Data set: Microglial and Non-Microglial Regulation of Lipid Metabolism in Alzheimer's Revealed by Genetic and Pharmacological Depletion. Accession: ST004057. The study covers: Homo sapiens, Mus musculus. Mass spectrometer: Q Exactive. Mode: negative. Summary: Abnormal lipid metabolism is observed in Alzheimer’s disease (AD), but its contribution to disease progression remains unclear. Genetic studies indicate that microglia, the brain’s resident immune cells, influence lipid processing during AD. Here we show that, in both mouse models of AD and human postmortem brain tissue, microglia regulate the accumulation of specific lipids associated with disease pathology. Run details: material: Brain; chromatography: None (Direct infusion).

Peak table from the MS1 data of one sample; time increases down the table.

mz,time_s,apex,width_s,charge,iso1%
851.520,220,4.5e4,15,-,-
655.504,221,4.5e4,9,-,-
819.571,221,3.6e4,12,-,-
809.562,221,4.0e4,4,-,-
925.921,222,4.4e4,5,-,-
776.477,222,4.1e4,7,-,-
785.486,222,4.2e4,4,-,-
895.577,225,4.3e4,5,-,-
884.444,225,4.0e4,6,-,-
877.669,225,3.9e4,4,-,-
835.573,225,3.2e4,8,-,-
783.567,226,3.8e4,3,-,-
877.528,226,3.5e4,4,-,-
824.527,227,4.3e4,6,-,-
791.596,227,3.6e4,9,-,-
533.234,228,4.4e4,9,-,-
591.399,228,4.3e4,8,-,-
794.946,228,4.2e4,4,-,-
820.537,228,4.2e4,3,-,-
814.513,228,3.8e4,5,-,-
715.563,228,3.9e4,4,-,-
714.504,229,4.4e4,4,-,-
759.937,229,4.1e4,8,-,-
558.403,229,3.9e4,7,-,-
819.609,229,4.3e4,13,-,-
685.551,230,4.3e4,3,-,-
970.916,230,4.4e4,21,-,-
858.923,230,4.2e4,12,-,-
807.569,231,3.8e4,5,-,-
816.544,231,3.8e4,4,-,-
921.925,232,4.1e4,5,-,-
823.540,233,3.9e4,3,-,-
843.589,234,3.1e4,3,-,-
946.577,235,4.4e4,13,-,-
770.932,236,4.4e4,12,-,-
620.942,236,4.0e4,9,-,-
685.551,236,3.9e4,4,-,-
820.639,236,3.7e4,4,-,-
606.886,236,3.5e4,4,-,-
944.506,236,4.3e4,8,-,-
874.649,236,3.9e4,5,-,-
847.502,236,3.8e4,6,-,-
824.527,238,3.6e4,5,-,-
